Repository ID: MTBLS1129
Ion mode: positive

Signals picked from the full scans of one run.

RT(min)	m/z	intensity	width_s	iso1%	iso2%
1.27	348.069	1.3e4	5	12	-
1.28	279.096	6.0e3	3	-	-
1.29	274.965	4.3e3	7	-	-
1.30	323.680	5.0e3	9	43	-
1.30	195.962	4.9e3	19	-	-
1.30	249.055	4.7e3	4	-	-
1.31	316.685	4.9e3	8	37	-
1.32	239.969	4.3e3	13	-	-
1.33	158.962	4.6e3	26	-	-
1.33	159.969	1.4e4	53	-	-
1.33	272.933	4.0e3	16	-	-
1.34	236.073	1.8e4	24	-	-
1.34	298.043	5.3e3	28	-	-
1.35	173.001	3.7e3	36	-	-
1.36	167.012	6.3e3	26	-	-
1.36	239.101	5.1e3	5	-	-
1.38	110.009	1.5e4	72	-	-
1.45	322.054	9.7e3	8	-	-
1.45	482.998	8.8e3	7	-	-
1.45	259.173	4.5e3	4	34	-
1.45	368.051	8.7e3	6	-	-
1.46	412.076	1.7e4	7	-	-
1.46	429.067	1.2e4	7	14	-
1.46	621.119	1.2e4	4	35	11
1.46	308.047	1.0e4	10	-	-
1.46	135.030	9.7e3	5	-	-
1.46	370.028	6.2e3	7	-	-
1.46	388.041	5.3e3	7	-	-
1.46	216.017	3.7e3	4	-	-
1.46	269.086	1.0e4	5	-	-
1.46	193.003	9.6e3	7	6	-
1.46	237.989	7.0e3	7	-	-
1.47	371.051	1.8e4	7	16	-
1.47	119.035	1.2e4	6	-	-
1.47	229.155	1.0e4	6	16	-
1.47	638.108	9.6e3	5	24	7
1.47	337.062	5.4e3	6	25	-
1.47	293.076	5.1e3	8	-	-
1.47	369.012	5.0e3	7	-	-
1.47	422.100	4.5e3	4	41	-
1.47	159.027	1.7e4	8	-	-
1.47	309.043	6.7e3	10	-	-
1.47	154.022	6.5e3	7	16	-
1.47	205.021	5.7e3	7	22	-
1.47	396.099	4.9e3	6	33	17
1.47	261.143	3.9e3	4	-	-
1.50	258.130	3.7e3	4	-	-
1.52	88.954	2.1e4	1	-	-
1.52	141.001	1.7e4	2	-	-
1.52	198.940	1.2e4	1	-	-
1.52	375.198	1.1e4	2	-	-
1.52	77.039	1.0e4	2	-	-
1.52	197.173	9.6e3	106	-	-
1.52	318.878	8.3e3	1	-	-
1.52	100.112	8.0e3	1	-	-
1.52	350.835	6.5e3	1	-	-
1.52	382.073	6.0e3	1	-	-
1.52	368.847	5.3e3	1	-	-
1.52	101.951	3.8e3	18	-	-
1.55	255.942	9.1e3	3	-	-
1.55	236.073	1.6e4	12	-	-
1.55	269.113	7.7e3	4	-	-
1.57	272.933	4.1e3	10	-	-
1.58	185.560	3.8e3	45	-	-
1.58	231.910	4.0e3	2	-	-
1.59	130.967	9.0e3	78	-	-
1.61	298.040	4.8e3	7	-	-
1.63	239.966	3.8e3	3	-	-
1.65	173.078	1.2e4	5	-	-
1.65	290.944	1.1e4	39	-	-
1.66	195.961	4.7e3	23	-	-
1.67	306.060	1.3e4	5	-	-
1.67	239.101	3.8e3	4	-	-
1.67	231.907	3.8e3	8	-	-
1.68	289.926	5.9e3	50	-	-
1.68	254.997	4.5e3	12	-	-
1.68	145.001	5.4e3	50	-	-
1.68	239.969	3.8e3	3	-	-
1.69	160.987	1.5e4	52	-	-
1.69	187.056	1.3e4	51	-	-
1.69	130.017	4.1e3	50	-	-
1.69	338.948	3.8e3	23	-	-
1.69	257.979	1.3e4	14	-	-
1.70	274.965	4.8e3	30	-	-
1.71	220.023	1.2e4	23	-	-
1.71	215.092	7.4e3	88	-	-
1.72	108.537	5.2e3	48	-	-
1.72	272.936	3.9e3	5	-	-
1.72	239.966	3.8e3	3	-	-
1.72	203.034	2.1e4	50	-	-
1.72	79.019	1.2e4	52	-	-
1.72	204.045	3.9e3	25	-	-
1.73	118.123	8.9e3	48	-	-
1.73	162.008	6.3e3	52	-	-
1.74	185.023	1.0e4	52	-	-
1.75	334.025	6.7e3	4	26	-
1.75	112.050	5.0e3	4	-	-
1.76	262.166	6.4e3	3	-	-
1.76	387.709	4.9e3	3	41	-
1.76	629.098	4.7e3	4	29	-
1.76	292.050	3.9e3	3	-	-
1.76	220.999	9.8e3	4	-	-
1.76	262.163	6.6e3	8	16	-
1.76	250.080	4.2e3	8	-	-
1.77	337.045	4.2e3	4	-	-
1.77	502.163	3.9e3	3	22	-
1.77	134.118	1.8e4	8	6	-
1.77	294.179	4.3e3	4	-	-
1.78	253.118	4.2e3	2	-	-
1.78	348.146	3.7e3	4	29	-
1.79	258.130	4.4e3	8	-	-
1.79	339.669	4.1e3	3	47	-
1.79	272.933	4.0e3	8	-	-
1.79	350.660	1.4e4	2	26	-
1.79	656.346	1.1e4	3	26	-
1.79	217.155	5.2e3	3	-	-
1.79	920.271	4.4e3	3	85	-
1.80	439.180	1.7e4	3	20	-
1.81	285.667	1.5e4	3	30	-
1.81	570.324	1.2e4	3	27	-
1.81	315.498	6.6e3	2	41	-
1.81	304.639	6.4e3	3	30	-
1.81	472.742	4.2e3	2	42	-
1.81	206.631	4.2e3	3	28	-
1.82	412.255	1.6e4	3	23	7
1.82	297.110	8.9e3	3	-	-
1.82	592.304	4.6e3	3	26	-
1.82	316.690	4.0e3	3	-	-
1.82	283.130	5.8e3	2	-	-
1.83	349.513	1.5e4	2	45	-
1.83	523.763	8.5e3	2	53	-
1.83	202.014	4.5e3	24	-	-
1.83	594.299	1.2e4	3	25	-
1.83	192.066	6.3e3	3	-	-
1.83	443.211	5.1e3	3	-	-
1.83	362.160	4.7e3	3	61	-
1.83	169.046	4.7e3	53	-	-
1.83	209.092	3.7e3	3	-	-
1.84	603.259	5.4e3	3	-	-
1.84	273.173	4.1e3	2	-	-
1.84	321.107	3.8e3	3	37	-
1.85	167.012	8.2e3	26	-	-
1.85	401.736	4.4e3	2	71	-
1.85	70.013	4.0e3	53	-	-
1.85	399.187	8.8e3	3	19	-
1.86	389.238	1.9e4	3	18	-
1.86	351.164	8.3e3	3	40	-
1.86	467.576	3.8e3	2	-	-
1.86	486.547	3.7e3	2	-	-
1.86	349.713	6.0e3	3	40	-
1.86	280.674	5.0e3	2	-	-
1.86	345.222	4.3e3	2	-	-
1.86	145.003	3.8e3	3	-	-
1.87	346.033	1.8e4	2	23	-
1.87	630.083	1.8e4	2	18	-
1.87	542.066	1.6e4	2	-	-
1.87	327.060	1.6e4	2	22	-
1.87	668.028	6.9e3	2	-	-
1.87	388.008	5.5e3	1	29	-
1.87	334.520	4.8e3	3	-	-
1.87	338.049	4.7e3	3	-	-
1.87	397.014	3.9e3	2	28	-
1.87	653.107	2.0e4	2	-	-
1.87	413.203	1.8e4	3	29	-
1.87	355.039	1.4e4	2	26	-
1.87	112.050	1.3e4	2	-	-
1.87	293.113	1.2e4	3	-	-
1.87	136.062	1.1e4	2	-	-
1.87	395.227	6.2e3	2	44	-
1.87	691.063	4.4e3	3	-	-
1.88	152.056	1.4e4	3	-	-
1.88	458.272	1.1e4	2	27	-
1.88	354.029	7.7e3	2	28	-
1.88	318.165	5.7e3	2	-	-
1.88	339.166	5.5e3	3	-	-
1.88	153.041	3.7e3	2	-	-
1.88	499.290	3.7e3	3	42	-
1.88	669.107	1.2e4	2	24	-
1.88	460.246	1.0e4	2	38	-
1.88	550.116	9.1e3	2	-	-
1.88	267.136	8.0e3	3	-	-
1.88	310.176	6.7e3	7	-	-
1.88	812.388	3.9e3	2	-	-
1.89	479.581	9.7e3	3	43	-
1.89	498.557	6.1e3	2	41	-
1.89	416.731	2.0e4	2	38	-
1.89	263.071	2.0e4	3	11	-
1.89	254.161	8.1e3	1	-	-
1.89	435.703	7.9e3	2	39	-
1.89	498.551	5.8e3	2	42	-
1.89	832.447	4.7e3	2	-	-
1.89	485.276	4.2e3	2	-	-
1.90	294.143	1.1e4	3	17	-
1.90	188.068	1.1e4	3	-	-
1.90	245.061	8.1e3	3	-	-
1.90	418.227	6.7e3	3	38	-
1.90	278.638	6.4e3	2	-	-
1.90	267.029	1.7e4	3	-	-
1.90	204.035	1.6e4	3	8	-
1.90	534.191	1.5e4	2	28	-
1.90	407.238	1.4e4	3	40	-
1.90	131.049	1.4e4	3	-	-
1.90	93.070	1.4e4	3	-	-
1.90	77.038	1.2e4	3	-	-
1.90	302.000	1.1e4	3	-	-
1.90	234.059	1.1e4	3	22	-
1.90	453.065	9.8e3	2	21	-
1.90	391.093	8.8e3	3	18	-
1.90	388.084	8.2e3	2	34	-
1.90	286.574	7.9e3	2	-	-
1.90	117.057	7.3e3	3	-	-
1.90	233.552	5.2e3	3	-	-
1.90	467.080	4.9e3	2	-	-
1.90	385.083	4.7e3	2	-	-
1.90	564.152	4.4e3	2	70	-
1.90	518.217	4.2e3	2	46	-
1.90	380.096	4.0e3	2	-	-
1.90	266.013	3.9e3	3	-	-
1.90	486.281	3.9e3	3	-	-
1.91	333.990	1.3e4	4	-	-
1.91	375.231	4.6e3	5	-	-
1.91	272.021	4.4e3	4	-	-
1.91	210.050	4.0e3	3	-	-
1.91	402.246	3.9e3	2	-	-
1.91	247.128	3.7e3	2	-	-
1.91	281.113	8.1e3	2	-	-
1.91	352.000	4.0e3	4	-	-
1.92	279.096	7.3e3	3	19	-
1.92	629.132	5.4e3	3	-	-
1.92	627.355	4.7e3	2	29	-
1.92	314.183	4.7e3	2	38	-
1.93	306.051	4.1e3	2	-	-
1.93	402.236	3.8e3	3	-	-
1.93	298.115	1.3e4	2	14	-
1.93	379.231	1.0e4	2	23	-
1.93	479.289	8.3e3	2	51	-
1.93	414.270	8.1e3	3	-	-
1.93	207.640	5.6e3	3	-	-
1.93	537.273	3.7e3	2	-	-
1.94	617.201	1.1e4	1	-	-
1.94	567.279	6.0e3	2	-	-
1.94	440.090	5.7e3	2	-	-
1.94	226.154	5.5e3	3	-	-
1.94	490.284	4.6e3	2	55	-
1.94	483.271	1.3e4	1	49	-
1.94	476.268	5.9e3	2	-	-
1.94	349.161	5.0e3	2	33	-
1.94	331.194	4.6e3	2	28	-
1.94	353.180	4.2e3	2	-	-
1.94	322.186	4.1e3	3	32	-
1.95	401.213	5.5e3	3	-	-
1.95	278.160	4.8e3	3	-	-
1.96	382.219	8.9e3	2	56	-
1.96	458.727	6.2e3	2	51	-
1.96	236.073	5.1e3	4	-	-
1.96	605.800	4.9e3	2	46	-
1.96	240.102	1.8e4	2	16	-
1.96	751.381	8.1e3	2	-	-
1.96	480.254	7.7e3	2	-	-
1.96	327.660	6.4e3	2	-	-
1.96	412.249	6.3e3	2	44	-
1.96	236.070	5.1e3	6	-	-
1.96	262.083	4.9e3	2	-	-
1.96	239.966	3.9e3	2	-	-
1.96	162.008	3.7e3	41	-	-
1.97	79.018	7.6e3	25	-	-
1.97	136.062	7.4e3	3	-	-
1.97	350.217	6.7e3	2	-	-
1.97	398.177	4.5e3	2	36	-
1.97	641.362	4.0e3	2	-	-
1.97	203.034	8.6e3	24	-	-
1.97	402.891	8.3e3	2	78	-
1.97	351.697	6.1e3	2	-	-
1.97	346.963	5.6e3	2	31	-
1.97	347.212	4.0e3	2	-	-
1.97	348.845	4.0e3	2	-	-
1.98	515.318	7.0e3	2	28	-
1.98	310.129	6.5e3	2	-	-
1.98	290.944	6.2e3	25	-	-
1.98	351.701	5.5e3	3	44	-
1.98	220.023	5.4e3	6	-	-
1.98	151.061	4.5e3	1	-	-
1.98	118.121	3.8e3	2	-	-
1.98	328.693	7.2e3	3	54	-
1.98	375.190	5.3e3	2	-	-
1.98	327.052	4.5e3	2	-	-
1.98	371.539	4.0e3	3	59	-
1.99	498.230	1.9e4	2	49	-
1.99	506.214	9.6e3	2	48	-
1.99	443.722	9.2e3	2	-	-
1.99	408.221	8.9e3	2	36	-
1.99	465.704	8.7e3	2	-	-
1.99	337.812	7.1e3	2	-	-
1.99	127.050	7.0e3	2	-	-
1.99	973.459	6.3e3	2	43	-
1.99	995.442	5.5e3	2	39	-
1.99	454.711	5.0e3	2	-	-
1.99	517.205	4.8e3	2	54	-
1.99	908.412	4.7e3	2	41	-
1.99	589.778	4.6e3	3	60	-
1.99	403.232	6.2e3	3	-	-
1.99	462.705	4.4e3	2	85	-
1.99	309.140	4.0e3	1	-	-
1.99	309.677	4.0e3	4	-	-
1.99	430.733	3.9e3	3	-	-
1.99	287.492	3.7e3	2	-	-
2.00	370.542	6.1e3	2	37	-
2.00	316.675	5.7e3	2	-	-
2.00	446.237	4.6e3	2	-	-
2.00	260.159	5.6e3	2	-	-
2.00	242.148	5.4e3	2	-	-
2.00	596.354	4.1e3	3	-	-
2.00	318.164	4.0e3	2	-	-
2.00	472.762	3.8e3	2	-	-
2.00	503.246	3.8e3	3	-	-
2.01	386.192	2.1e4	2	48	-
2.01	578.783	1.0e4	2	54	-
2.01	357.214	9.1e3	2	-	-
2.01	504.777	8.6e3	2	-	-
2.01	557.797	6.2e3	2	88	-
2.01	398.842	5.4e3	2	55	-
2.01	515.767	5.2e3	2	-	-
2.01	497.767	1.1e4	2	-	-
2.01	377.522	1.0e4	3	67	-
2.01	565.779	1.0e4	2	55	-
2.01	404.213	5.7e3	7	-	-
2.01	508.756	5.5e3	2	-	-
2.01	303.165	5.3e3	2	-	-
2.01	352.538	5.2e3	2	52	-
2.01	584.754	4.5e3	2	55	-
2.01	505.272	4.4e3	3	-	-
2.01	486.778	3.9e3	3	-	-
2.01	576.770	3.8e3	2	94	-
2.01	587.756	3.6e3	3	-	-
2.02	273.955	2.0e4	23	-	-
2.02	198.942	1.5e4	1	-	-
2.02	336.197	1.3e4	2	-	-
2.02	88.023	9.3e3	1	-	-
2.02	231.908	8.6e3	3	-	-
2.02	221.094	5.2e3	2	-	-
2.02	400.232	4.1e3	4	-	-
2.02	329.163	9.8e3	2	41	-
2.02	374.876	9.6e3	3	-	-
2.02	375.218	6.4e3	2	-	-
2.02	504.264	4.4e3	3	-	-
2.02	291.069	3.9e3	2	-	-
2.03	389.240	8.8e3	4	27	-
2.03	173.128	7.6e3	3	-	-
2.03	353.189	7.3e3	2	45	-
2.03	132.102	5.5e3	3	-	-
2.03	361.245	5.3e3	2	-	-
2.03	298.043	3.9e3	11	-	-
2.04	186.118	5.3e3	3	-	-
2.04	405.201	4.1e3	2	-	-
2.04	809.408	4.0e3	2	48	-
2.04	315.186	3.8e3	3	-	-
2.04	315.683	3.8e3	2	-	-
2.04	233.149	7.2e3	2	-	-
2.04	272.163	6.0e3	3	-	-
2.04	470.740	5.8e3	2	53	-
2.04	518.263	4.5e3	3	54	-
2.04	118.123	3.9e3	20	-	-
2.05	166.086	3.8e3	3	-	-
2.05	247.128	1.6e4	3	10	27
2.05	316.182	8.6e3	3	34	-
2.05	201.123	8.4e3	4	13	-
2.05	446.262	5.1e3	2	-	-
2.05	70.013	4.5e3	52	-	-
2.06	376.170	9.1e3	2	-	-
2.06	246.145	7.2e3	2	-	-
2.06	229.118	5.4e3	3	-	-
2.06	566.764	4.9e3	2	51	-
2.06	220.023	4.9e3	3	-	-
2.06	496.580	4.6e3	3	-	-
2.06	372.687	4.2e3	2	-	-
2.06	302.174	3.8e3	3	-	-
2.06	411.195	3.8e3	1	-	-
2.06	139.018	1.1e4	224	-	-
2.06	322.191	6.2e3	3	40	-
2.06	402.234	5.0e3	2	-	-
2.06	687.343	3.7e3	2	-	-
2.07	243.133	1.4e4	2	-	-
2.07	276.181	1.1e4	2	-	-
2.07	394.235	6.0e3	2	-	-
2.07	427.544	4.9e3	2	58	-
2.07	185.022	9.2e3	54	-	-
2.07	365.238	4.8e3	1	-	-
2.07	202.013	4.4e3	205	-	-
2.07	286.175	3.8e3	3	-	-
2.07	367.678	3.7e3	2	-	-
2.08	539.796	1.2e4	2	56	-
2.08	395.903	7.0e3	3	80	-
2.08	318.166	9.1e3	2	34	-
2.08	299.150	6.5e3	2	-	-
2.08	635.326	5.5e3	2	-	-
2.08	628.258	5.4e3	3	-	-
2.08	389.247	3.8e3	3	-	-
2.09	417.245	1.0e4	4	-	-
2.09	200.122	5.4e3	3	-	-
2.09	446.270	5.0e3	2	-	-
